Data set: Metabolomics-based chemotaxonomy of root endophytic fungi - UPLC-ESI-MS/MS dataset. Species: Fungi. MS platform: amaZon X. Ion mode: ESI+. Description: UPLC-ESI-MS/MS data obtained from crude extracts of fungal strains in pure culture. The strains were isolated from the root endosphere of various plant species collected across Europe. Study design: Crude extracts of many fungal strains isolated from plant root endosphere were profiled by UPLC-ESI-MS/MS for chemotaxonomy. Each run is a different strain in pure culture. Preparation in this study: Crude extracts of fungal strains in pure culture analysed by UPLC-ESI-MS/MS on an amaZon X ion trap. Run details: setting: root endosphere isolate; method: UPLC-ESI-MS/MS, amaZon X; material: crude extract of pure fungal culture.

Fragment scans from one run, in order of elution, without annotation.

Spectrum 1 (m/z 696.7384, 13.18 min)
above 50% of base peak: 210.0807 / 224.1409 / 569.2838. 10-50%: 228.0716 / 242.1015 / 342.1559 / 455.2405 / 469.2701 / 487.1044 / 570.3300 / 668.3923. below 10%: 211.1638 / 229.0876 / 470.2628.

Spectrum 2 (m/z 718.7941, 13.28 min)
above 50% of base peak: 364.2037 / 591.3083. 10-50%: 232.1259 / 350.1593 / 365.1898 / 491.2687 / 592.2643. below 10%: 246.1279 / 351.1531 / 368.2213 / 382.2299 / 477.2929 / 492.2715 / 593.2585.

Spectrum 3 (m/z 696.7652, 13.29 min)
above 50% of base peak: 210.1289 / 224.1310 / 228.1049 / 569.2681. 10-50%: 211.1405 / 242.0996 / 455.2834 / 469.2852 / 570.3016 / 668.3940. below 10%: 225.1480 / 342.1385 / 669.4025 / 691.2745.

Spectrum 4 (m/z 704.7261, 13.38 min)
above 50% of base peak: 350.1488 / 577.2719. 10-50%: 232.1133 / 351.1389 / 368.1476 / 477.2609 / 578.2450. below 10%: 250.1412 / 478.2188 / 579.2259.

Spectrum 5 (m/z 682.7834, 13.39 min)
above 50% of base peak: 210.1064. 10-50%: 211.1548 / 228.1406 / 455.2607 / 555.2626. below 10%: 200.1077 / 229.1133 / 328.2096 / 456.2269 / 556.2712 / 654.2964 / 654.4586 / 665.3013 / 677.3290.

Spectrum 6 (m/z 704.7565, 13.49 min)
above 50% of base peak: 350.1561 / 577.2824. 10-50%: 232.1305 / 351.1390 / 368.1463 / 477.2428 / 578.2502. below 10%: 250.1165 / 478.1870 / 579.2671.

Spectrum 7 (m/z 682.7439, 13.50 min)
above 50% of base peak: 210.1076. 10-50%: 211.1558 / 228.1082 / 455.2783 / 555.2484. below 10%: 200.0988 / 229.0685 / 328.1708 / 456.2714 / 556.1924 / 599.2328 / 654.0238 / 654.3217 / 665.2795.

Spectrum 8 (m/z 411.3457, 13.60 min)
above 50% of base peak: 173.1016 / 269.1017 / 285.1545 / 353.2636 / 393.2311. 10-50%: 172.0910 / 187.1100 / 191.1183 / 241.1932 / 251.0932 / 283.1670 / 287.2016 / 354.2318 / 391.2543.

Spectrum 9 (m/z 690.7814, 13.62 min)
above 50% of base peak: 336.1403 / 350.1547 / 563.2541 / 577.2781. 10-50%: 232.0880 / 337.1646 / 351.1718 / 368.1845 / 463.2115 / 477.2480 / 564.2479 / 578.2402 / 688.2885. below 10%: 218.1114.

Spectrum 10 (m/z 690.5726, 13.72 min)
above 50% of base peak: 350.1642 / 563.2452 / 577.3089. 10-50%: 232.0531 / 336.1376 / 351.1380 / 368.1920 / 463.2712 / 477.2852 / 564.2576 / 578.2434 / 688.2924. below 10%: 218.0732 / 549.4611.

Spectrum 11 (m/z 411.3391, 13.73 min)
above 50% of base peak: 325.1684 / 353.1967 / 393.3029. 10-50%: 172.1138 / 185.0593 / 241.0785 / 267.1434 / 268.0751 / 269.1329 / 285.1329 / 326.2405 / 338.0894 / 391.2720 / 392.3174.

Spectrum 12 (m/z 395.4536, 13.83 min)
above 50% of base peak: 311.2063 / 377.2651. 10-50%: 241.1373 / 251.1449 / 253.1570 / 269.1660 / 271.1470 / 293.1801 / 294.2186 / 307.2187 / 312.2281 / 325.2158 / 378.2817. below 10%: 337.2629.

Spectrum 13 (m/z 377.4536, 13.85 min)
above 50% of base peak: 157.0732 / 159.1039 / 171.0952 / 251.1180 / 253.1113 / 293.1752. 10-50%: 142.1025 / 183.0720 / 197.0952 / 211.1068 / 223.0849 / 225.1407 / 249.1266 / 252.1922.

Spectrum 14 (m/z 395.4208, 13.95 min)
above 50% of base peak: 311.2275 / 377.2980. 10-50%: 241.1334 / 251.1517 / 252.1619 / 253.1595 / 269.1974 / 271.1748 / 293.1845 / 307.2019 / 312.1914 / 325.2267 / 378.3084. below 10%: 375.2598.

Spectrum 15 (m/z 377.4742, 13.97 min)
above 50% of base peak: 157.0979 / 159.1147 / 171.0970 / 251.1486 / 293.1295. 10-50%: 142.0623 / 183.0520 / 197.0818 / 223.1329 / 249.1373 / 252.2099 / 253.1402 / 283.1253 / 307.1284.

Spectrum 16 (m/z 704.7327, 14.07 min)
above 50% of base peak: 350.1531 / 577.2705. 10-50%: 232.0780 / 351.1683 / 368.1607 / 477.2221 / 578.2627. below 10%: 250.1042 / 352.1656 / 478.2100.

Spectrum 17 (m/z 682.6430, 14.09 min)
above 50% of base peak: 210.1083. 10-50%: 211.1378 / 228.0924 / 455.2923 / 555.2718 / 665.2545. below 10%: 200.0683 / 229.1086 / 328.1533 / 556.2427 / 599.2217 / 654.3099 / 666.2606 / 677.2832.

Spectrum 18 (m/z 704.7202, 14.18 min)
above 50% of base peak: 350.1447 / 577.2563. 10-50%: 232.0784 / 351.1412 / 368.2036 / 477.2275 / 578.2424. below 10%: 250.0557 / 352.1352 / 478.2759 / 579.3164.

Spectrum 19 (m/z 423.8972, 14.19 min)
above 50% of base peak: 297.1696 / 311.2244 / 405.3405. 10-50%: 298.1913 / 309.2375 / 310.1854 / 312.2497 / 325.2733 / 382.2250 / 400.8066 / 406.3768 / 407.3702. below 10%: 239.0897 / 269.2040.

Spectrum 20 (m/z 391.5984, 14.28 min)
above 50% of base peak: 148.9854 / 289.1411. 10-50%: 166.9975 / 177.1418 / 249.0939 / 263.1774 / 267.1314 / 268.1216 / 278.7348 / 279.0016 / 290.2050 / 307.1737 / 321.1202 / 376.2709.

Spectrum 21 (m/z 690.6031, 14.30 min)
above 50% of base peak: 350.1851 / 563.2664. 10-50%: 232.1029 / 336.1512 / 337.1695 / 351.1761 / 463.2919 / 477.2877 / 564.2975 / 577.2650 / 578.2684 / 687.3120 / 688.3135. below 10%: 368.2221.

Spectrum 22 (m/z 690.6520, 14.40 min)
above 50% of base peak: 336.1443 / 350.1799 / 563.2984 / 577.2557. 10-50%: 232.1150 / 337.2181 / 351.1678 / 368.1462 / 463.2112 / 477.3275 / 564.2311 / 688.2944. below 10%: 464.2403 / 578.2369.

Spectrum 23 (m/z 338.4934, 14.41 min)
above 50% of base peak: 303.2640 / 321.3000. 10-50%: 149.1184 / 177.1931 / 304.2759 / 322.2359. below 10%: 123.1664 / 135.0892 / 163.1022 / 191.1389 / 205.2509 / 212.1681 / 265.2004 / 296.2542.

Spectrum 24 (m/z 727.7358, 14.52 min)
above 50% of base peak: 682.3562. 10-50%: 210.1273 / 683.3760. below 10%: 228.1373 / 455.2526 / 555.2842 / 556.2612 / 643.3254 / 709.3776.

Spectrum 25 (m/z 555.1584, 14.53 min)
above 50% of base peak: 298.2562 / 371.1417 / 467.1998 / 511.1751 / 537.2970 / 538.6125. 10-50%: 210.0368 / 285.0390 / 296.2724 / 387.0582 / 427.2809 / 483.0066 / 509.3636 / 512.2843.

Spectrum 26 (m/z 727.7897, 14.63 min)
above 50% of base peak: 682.3547. 10-50%: 210.1322 / 683.3345. below 10%: 228.1497 / 455.2320 / 555.2720 / 643.3080 / 654.3842 / 684.3600.

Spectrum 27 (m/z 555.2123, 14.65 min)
above 50% of base peak: 298.2856 / 493.1822 / 511.1830 / 512.2185 / 536.4214 / 537.2873. 10-50%: 222.0621 / 263.2676 / 466.2889 / 467.2053 / 509.2666 / 510.1829 / 535.3870 / 550.4595.

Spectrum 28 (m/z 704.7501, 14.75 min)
above 50% of base peak: 350.1302 / 577.2706. 10-50%: 232.1001 / 351.1623 / 368.1748 / 477.2500 / 578.2313. below 10%: 250.0602 / 352.2332 / 478.2794 / 579.1524.

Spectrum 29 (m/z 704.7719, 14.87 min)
above 50% of base peak: 350.1618 / 577.2882. 10-50%: 232.1256 / 351.1382 / 368.1619 / 477.2119 / 578.2883. below 10%: 250.0915 / 352.1137 / 478.2307 / 579.2672.

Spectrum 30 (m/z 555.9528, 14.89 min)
above 50% of base peak: 298.2509 / 511.2542 / 512.1911 / 536.4994 / 537.2701. 10-50%: 183.1468 / 285.0693 / 387.9510 / 423.1312 / 449.2649 / 525.1808 / 539.0941 / 539.2836 / 539.9540.

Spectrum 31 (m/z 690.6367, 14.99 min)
above 50% of base peak: 350.1556 / 563.2847. 10-50%: 232.1230 / 336.1317 / 351.1682 / 463.2306 / 477.2542 / 564.3053 / 577.2615 / 578.2391 / 688.3204. below 10%: 337.1413 / 368.1505 / 464.2477.

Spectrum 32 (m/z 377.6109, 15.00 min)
above 50% of base peak: 157.0941 / 159.1037 / 171.0779. 10-50%: 129.0958 / 143.0707 / 160.1558 / 183.1114 / 185.0897 / 197.0732 / 211.1316 / 251.2077 / 253.1628 / 293.1994. below 10%: 141.9539.

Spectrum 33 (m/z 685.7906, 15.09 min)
above 50% of base peak: 668.3417. 10-50%: 199.0843 / 210.0811 / 211.0965 / 405.2043 / 519.2240 / 554.3661 / 555.2395 / 599.2571 / 600.1260 / 637.6184 / 643.2701 / 669.2922 / 682.2961.

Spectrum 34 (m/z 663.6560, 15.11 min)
above 50% of base peak: 551.2911 / 607.3220. 10-50%: 495.2523 / 496.2309 / 552.2662 / 608.3145. below 10%: 497.2186 / 549.3097 / 553.3051.

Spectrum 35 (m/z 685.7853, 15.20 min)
above 50% of base peak: 599.2233 / 668.3897. 10-50%: 210.0793 / 211.0875 / 515.3602 / 525.3969 / 597.2255 / 600.1940 / 640.2974 / 643.1252 / 669.1512 / 669.4008 / 683.4097 / 684.2597.

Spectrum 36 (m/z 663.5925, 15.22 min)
above 50% of base peak: 551.3049 / 607.3081. 10-50%: 336.1061 / 489.3570 / 495.2843 / 496.2217 / 549.2773 / 552.2740 / 608.2927. below 10%: 449.1793 / 490.3315 / 491.3773 / 535.2168 / 550.2435.

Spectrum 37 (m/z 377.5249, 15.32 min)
above 50% of base peak: 251.1626 / 293.1996. 10-50%: 253.1381 / 283.1812 / 294.1586 / 297.2325 / 307.1748. below 10%: 183.0949 / 211.1335 / 213.1389 / 227.1760 / 237.1149 / 252.1679 / 269.2086.

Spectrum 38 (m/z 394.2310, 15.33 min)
above 50% of base peak: 134.0621 / 268.1540. 10-50%: 135.1519 / 199.1045 / 267.1356 / 269.1425 / 282.1780 / 309.1652 / 322.2127 / 323.1984 / 335.2980. below 10%: 249.1068 / 283.2160 / 324.1901.

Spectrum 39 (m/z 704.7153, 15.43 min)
above 50% of base peak: 350.1505 / 577.2753. 10-50%: 232.1114 / 351.1925 / 368.1609 / 477.2535 / 578.2698. below 10%: 250.0937 / 352.1565 / 478.2820 / 579.2451.

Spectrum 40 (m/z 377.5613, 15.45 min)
above 50% of base peak: 293.1636. 10-50%: 157.1207 / 183.1555 / 197.1650 / 199.0674 / 213.1375 / 251.1229 / 252.1399 / 253.1721 / 269.1577 / 283.1982 / 294.1873 / 297.2204 / 307.1994.

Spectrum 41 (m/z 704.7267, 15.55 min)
above 50% of base peak: 350.1682 / 577.2642. 10-50%: 232.1064 / 351.1607 / 368.1737 / 477.2427 / 578.2579. below 10%: 233.0710 / 352.1906 / 478.2221 / 495.2601.

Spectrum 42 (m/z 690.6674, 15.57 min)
above 50% of base peak: 336.1177 / 350.1458 / 563.2659. 10-50%: 232.1001 / 351.1402 / 463.2494 / 477.2103 / 564.2393 / 577.2592 / 578.2392 / 688.2927. below 10%: 337.1210 / 368.1723 / 464.3127.

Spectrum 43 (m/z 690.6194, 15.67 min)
above 50% of base peak: 350.1725 / 563.2669 / 577.2394. 10-50%: 232.0546 / 336.1449 / 337.1005 / 351.1719 / 368.1831 / 463.2337 / 477.2553 / 564.2450 / 578.2961 / 688.3193. below 10%: 464.2960.

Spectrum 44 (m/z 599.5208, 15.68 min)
above 50% of base peak: 317.1686. 10-50%: 318.2534 / 349.1132 / 359.0049 / 415.3147 / 437.2338 / 467.2191 / 493.2334 / 511.1529 / 555.2458 / 556.2443 / 581.3762 / 595.1806 / 597.1543.

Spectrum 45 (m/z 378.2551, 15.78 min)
above 50% of base peak: 253.1696 / 293.2120. 10-50%: 157.0864 / 159.1010 / 171.0806 / 199.0894 / 213.0916 / 227.1500 / 251.1094 / 283.2253 / 294.2421 / 295.1734 / 307.1484 / 309.2272.

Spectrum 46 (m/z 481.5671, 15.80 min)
above 50% of base peak: 355.1799. 10-50%: 325.1701 / 356.1718. below 10%: 326.1659 / 357.1723 / 453.2985 / 463.2254.

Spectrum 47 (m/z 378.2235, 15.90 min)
above 50% of base peak: 171.0772 / 253.1766 / 293.2032. 10-50%: 155.0604 / 157.0979 / 159.0889 / 183.0641 / 185.1076 / 197.1092 / 251.0980 / 267.2017 / 295.1870 / 297.2244 / 307.2346.

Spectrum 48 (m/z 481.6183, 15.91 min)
above 50% of base peak: 355.1740. 10-50%: 325.1603 / 356.1642. below 10%: 283.1563 / 453.2919 / 465.3636.

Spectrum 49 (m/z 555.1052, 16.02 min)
above 50% of base peak: 313.1123. 10-50%: 217.1106 / 258.9514 / 299.1821 / 315.0673 / 327.2037 / 371.1782 / 386.9899 / 470.1798 / 511.2755 / 512.2551 / 536.2801 / 536.6314 / 537.3292.

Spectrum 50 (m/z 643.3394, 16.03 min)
above 50% of base peak: 473.2037. 10-50%: 283.2578 / 474.1733 / 475.1251 / 476.1614 / 537.2562 / 555.1793 / 556.2266 / 581.2235 / 599.2284 / 600.2380 / 626.1895 / 627.2941 / 641.3235.

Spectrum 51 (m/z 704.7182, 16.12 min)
above 50% of base peak: 350.1880 / 577.2828. 10-50%: 232.1361 / 351.1573 / 368.1629 / 477.2532 / 578.2589. below 10%: 250.0996 / 352.1982 / 478.2700 / 579.2555.

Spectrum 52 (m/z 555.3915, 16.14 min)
above 50% of base peak: 273.0845 / 298.3625 / 311.2418 / 313.1899 / 371.0630 / 385.6636 / 467.2517 / 471.2579 / 511.3283 / 537.2937. 10-50%: 235.1728 / 349.0549 / 512.2367 / 536.3445.

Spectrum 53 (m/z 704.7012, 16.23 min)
above 50% of base peak: 350.1539 / 577.2664. 10-50%: 232.0900 / 351.1385 / 477.2424 / 578.2548. below 10%: 250.1004 / 368.1492 / 478.3049 / 579.2317.

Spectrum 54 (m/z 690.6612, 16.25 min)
above 50% of base peak: 350.1476 / 563.2715 / 577.2760. 10-50%: 232.1060 / 336.1213 / 351.1353 / 463.2310 / 477.2464 / 517.3171 / 564.2259 / 688.2922. below 10%: 368.1085 / 464.2559 / 578.2784.

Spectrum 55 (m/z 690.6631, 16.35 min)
above 50% of base peak: 350.1382 / 563.2662 / 577.2437. 10-50%: 232.1246 / 336.1274 / 351.1696 / 463.1831 / 477.2405 / 564.2438. below 10%: 337.1086 / 354.1326 / 368.1342 / 578.2469 / 688.3469.

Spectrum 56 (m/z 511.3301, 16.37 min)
above 50% of base peak: 283.1622 / 327.1243 / 343.0898 / 467.1974 / 495.2901. 10-50%: 303.0238 / 369.6618 / 371.1646 / 372.9543 / 383.2808 / 425.0265 / 449.2491 / 465.3325 / 493.2618.

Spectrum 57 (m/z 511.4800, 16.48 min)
above 50% of base peak: 283.1171 / 303.0715 / 327.1549 / 343.0728 / 467.2355 / 495.2735. 10-50%: 367.0833 / 371.1416 / 405.1938 / 421.4331 / 423.2955 / 438.3190 / 465.2920 / 494.2557.

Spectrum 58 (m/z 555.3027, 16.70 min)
above 50% of base peak: 511.1821. 10-50%: 270.2382 / 298.2433 / 327.1333 / 423.1097 / 429.2931 / 437.2410 / 509.2742 / 512.2475 / 532.5844 / 536.3318 / 537.2139 / 538.4604 / 539.3210.

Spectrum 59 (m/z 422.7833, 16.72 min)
above 50% of base peak: 336.2591. 10-50%: 148.1116 / 337.2477. below 10%: 134.1216 / 195.0443 / 322.2621 / 323.2374 / 338.2343 / 350.2863 / 351.2032 / 364.3052.

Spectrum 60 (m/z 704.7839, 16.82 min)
above 50% of base peak: 350.1307 / 577.2650. 10-50%: 232.0899 / 351.1281 / 368.1752 / 477.2434 / 578.2671. below 10%: 250.1142 / 478.2171 / 579.2715.

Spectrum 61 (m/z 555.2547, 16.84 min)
above 50% of base peak: 298.2711 / 387.1398 / 511.1950 / 512.1884 / 537.2028. 10-50%: 379.1387 / 385.6842 / 466.3972 / 467.1205 / 488.7098 / 493.2858 / 517.2044 / 536.4823 / 538.4224.

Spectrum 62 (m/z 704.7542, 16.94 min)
above 50% of base peak: 350.1524 / 577.2660. 10-50%: 232.1148 / 351.1818 / 477.2344 / 578.2812. below 10%: 210.0862 / 352.2023 / 368.1628 / 478.2776 / 579.2699.

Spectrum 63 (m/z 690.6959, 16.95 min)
above 50% of base peak: 350.1617 / 563.2598 / 577.2623. 10-50%: 232.0976 / 336.1604 / 351.1841 / 463.2417 / 477.2375 / 564.2853 / 688.3453. below 10%: 368.1871 / 464.3007 / 578.2856 / 687.2969.

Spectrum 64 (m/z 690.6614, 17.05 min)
above 50% of base peak: 350.1583 / 563.2753. 10-50%: 232.0910 / 336.1556 / 351.1967 / 463.2475 / 477.3065 / 564.2570 / 577.2540 / 578.2881 / 688.3047. below 10%: 218.0991 / 337.1394 / 368.2021.

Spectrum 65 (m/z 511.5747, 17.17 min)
above 50% of base peak: 494.5020. 10-50%: 312.1697 / 343.0031 / 493.2868 / 495.4907. below 10%: 283.2062 / 284.1884 / 303.0060 / 314.1118 / 371.1182 / 465.3156 / 467.1706 / 468.1479 / 492.4291.

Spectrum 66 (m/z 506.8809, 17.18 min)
above 50% of base peak: 306.1714 / 322.2278. 10-50%: 210.0695 / 235.1102 / 246.2067 / 307.1818 / 364.3010 / 365.2385 / 378.3858 / 379.3012 / 381.1662 / 421.1492 / 434.3486 / 450.3796.

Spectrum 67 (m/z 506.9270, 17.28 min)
above 50% of base peak: 306.1786 / 322.2511 / 364.2828 / 489.2066. 10-50%: 210.1357 / 235.0768 / 246.1721 / 299.1310 / 307.1468 / 323.2497 / 378.3173 / 381.1428 / 421.1950 / 450.4107.

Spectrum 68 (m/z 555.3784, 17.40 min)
above 50% of base peak: 298.3294 / 511.1656 / 538.5139. 10-50%: 300.2505 / 313.1892 / 371.1954 / 405.1567 / 472.2422 / 493.2428 / 509.2863 / 512.3203 / 536.3177 / 537.2682 / 539.2592.

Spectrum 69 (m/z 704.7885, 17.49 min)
above 50% of base peak: 350.1584 / 577.2562. 10-50%: 232.0761 / 351.1488 / 368.1642 / 477.2719 / 578.3064. below 10%: 210.1280 / 250.0987 / 352.1730 / 478.2737.

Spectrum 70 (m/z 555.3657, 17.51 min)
above 50% of base peak: 511.2654. 10-50%: 176.9883 / 270.3030 / 280.9720 / 298.2820 / 300.1973 / 313.1904 / 328.2397 / 367.1426 / 371.1804 / 467.2257 / 509.3187 / 537.2020 / 553.2207.

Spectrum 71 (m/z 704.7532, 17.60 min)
above 50% of base peak: 350.1659 / 577.2651. 10-50%: 232.1143 / 351.1476 / 477.2614 / 578.2540. below 10%: 250.0913 / 368.1685 / 478.2453 / 495.3478.

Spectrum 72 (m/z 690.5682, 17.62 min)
above 50% of base peak: 350.1782 / 563.2697 / 688.3124. 10-50%: 232.1006 / 336.1694 / 351.1467 / 463.2335 / 477.2610 / 564.2670 / 577.2937 / 578.2208 / 687.3760. below 10%: 337.1934 / 368.1525.

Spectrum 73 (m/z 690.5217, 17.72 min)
above 50% of base peak: 350.1510 / 563.2511 / 577.2642. 10-50%: 232.0778 / 336.1635 / 351.1353 / 368.1775 / 463.2444 / 477.2428 / 564.2498 / 578.2436 / 688.2784. below 10%: 464.2737 / 565.2883.

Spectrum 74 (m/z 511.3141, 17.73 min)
above 50% of base peak: 283.2385 / 327.1078 / 344.0678 / 371.2127 / 449.2059 / 467.1266 / 493.3404. 10-50%: 311.3029 / 429.2680 / 430.2023 / 467.5446 / 479.1983 / 488.7194 / 492.2749.

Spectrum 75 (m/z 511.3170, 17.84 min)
above 50% of base peak: 327.1421 / 467.2154 / 493.4278. 10-50%: 283.2009 / 379.2023 / 468.2290 / 469.2805 / 482.8855 / 486.5658 / 487.4280 / 491.0463 / 491.4051 / 494.3127 / 495.2568.

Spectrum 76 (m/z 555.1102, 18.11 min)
above 50% of base peak: 538.4843 / 539.0607. 10-50%: 298.3117 / 371.1524 / 449.2278 / 455.1135 / 506.7707 / 507.1084 / 511.1624 / 525.0213 / 525.9874 / 535.1930 / 536.1476 / 541.2094.

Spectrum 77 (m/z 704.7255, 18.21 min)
above 50% of base peak: 350.1394 / 577.2871. 10-50%: 232.1349 / 351.1463 / 368.1855 / 477.2797 / 578.2804. below 10%: 233.0603 / 352.1748 / 478.2684 / 563.3705 / 579.2014.

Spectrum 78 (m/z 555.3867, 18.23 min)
above 50% of base peak: 538.9966. 10-50%: 298.2709 / 446.9911 / 468.2185 / 478.0258 / 493.1673 / 509.9156 / 511.1853 / 513.2501 / 516.6765 / 525.0057 / 533.0787 / 537.6811 / 538.4510.

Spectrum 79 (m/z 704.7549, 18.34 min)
above 50% of base peak: 350.1539 / 577.2441. 10-50%: 232.1068 / 351.1508 / 477.2386 / 578.2407. below 10%: 210.1016 / 250.0472 / 352.1962 / 368.1749 / 682.2891.

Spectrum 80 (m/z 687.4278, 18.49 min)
above 50% of base peak: 668.3376. 10-50%: 210.1357 / 625.2357 / 643.2174 / 669.3613 / 676.2408 / 682.3791. below 10%: 511.2061 / 537.1059 / 547.4347 / 626.0858 / 644.3173 / 645.3659 / 670.5315.

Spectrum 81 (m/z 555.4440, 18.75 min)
above 50% of base peak: 361.8889 / 491.0341 / 493.3102 / 511.1742 / 542.2524. 10-50%: 362.8596 / 472.0139 / 521.4958 / 523.5357 / 525.0580 / 527.0103 / 535.6512 / 539.0404 / 544.8627.

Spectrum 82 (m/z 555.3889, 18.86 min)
above 50% of base peak: 361.9298 / 405.1372 / 511.1880 / 545.8586. 10-50%: 362.7888 / 363.8276 / 467.2136 / 473.8193 / 494.3979 / 509.7453 / 512.8256 / 523.8192 / 538.4940 / 544.8289.

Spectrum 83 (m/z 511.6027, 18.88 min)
above 50% of base peak: 467.1247 / 486.9804 / 487.7691 / 491.2258 / 492.9167 / 504.0228 / 509.9690. 10-50%: 465.8908 / 489.4283 / 489.7212 / 490.0452 / 493.7206 / 494.0320 / 496.7459.

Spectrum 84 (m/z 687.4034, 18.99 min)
above 50% of base peak: 668.3538. 10-50%: 210.0498 / 643.2903 / 669.3956. below 10%: 347.1056 / 555.2766 / 582.1816 / 610.6511 / 622.4593 / 625.2852 / 626.0564 / 644.3208 / 669.0590 / 670.2891.

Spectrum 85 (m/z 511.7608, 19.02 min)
above 50% of base peak: 467.2203 / 493.4934 / 497.7408. 10-50%: 437.0502 / 468.6748 / 471.9604 / 482.0248 / 485.3499 / 490.9675 / 491.8007 / 492.0945 / 495.2729 / 500.5665 / 502.5309.

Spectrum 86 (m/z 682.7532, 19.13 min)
above 50% of base peak: 210.1157. 10-50%: 211.1153 / 228.1341 / 455.2781 / 555.3011 / 556.2648 / 654.3248. below 10%: 200.0976 / 229.1079 / 328.2090 / 456.2192 / 473.1781 / 665.2572.

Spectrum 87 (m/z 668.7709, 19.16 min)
above 50% of base peak: 210.1185. 10-50%: 196.0578 / 200.0596 / 211.0905 / 214.0938 / 228.1420 / 441.2007 / 541.2491 / 542.3185 / 555.2336 / 640.4191. below 10%: 229.1125 / 415.2271 / 455.2226.

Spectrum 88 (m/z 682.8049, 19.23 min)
above 50% of base peak: 210.0978. 10-50%: 228.1126 / 455.1799 / 555.2679 / 556.2847. below 10%: 200.1658 / 211.1303 / 229.0551 / 328.0956 / 654.0936 / 654.3729 / 665.2286 / 666.4129.

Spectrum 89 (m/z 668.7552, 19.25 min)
above 50% of base peak: 210.1197. 10-50%: 196.0995 / 200.0357 / 211.0858 / 214.0736 / 228.1431 / 328.1111 / 441.2611 / 455.2560 / 541.2484 / 555.3095 / 640.3096. below 10%: 215.0964 / 542.2426.

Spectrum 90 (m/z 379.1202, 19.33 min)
above 50% of base peak: 145.0719 / 253.1025 / 309.2511. 10-50%: 143.1315 / 157.0678 / 159.1360 / 171.0667 / 183.1022 / 185.0982 / 197.0881 / 199.1822 / 251.1501 / 267.1540 / 295.2063.

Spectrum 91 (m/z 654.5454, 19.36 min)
above 50% of base peak: 196.0530 / 210.1095. 10-50%: 196.9119 / 197.1359 / 211.0458 / 214.1000 / 228.0255 / 229.1263 / 427.2107 / 527.2421 / 541.1661 / 590.1469 / 626.1943 / 637.1158.
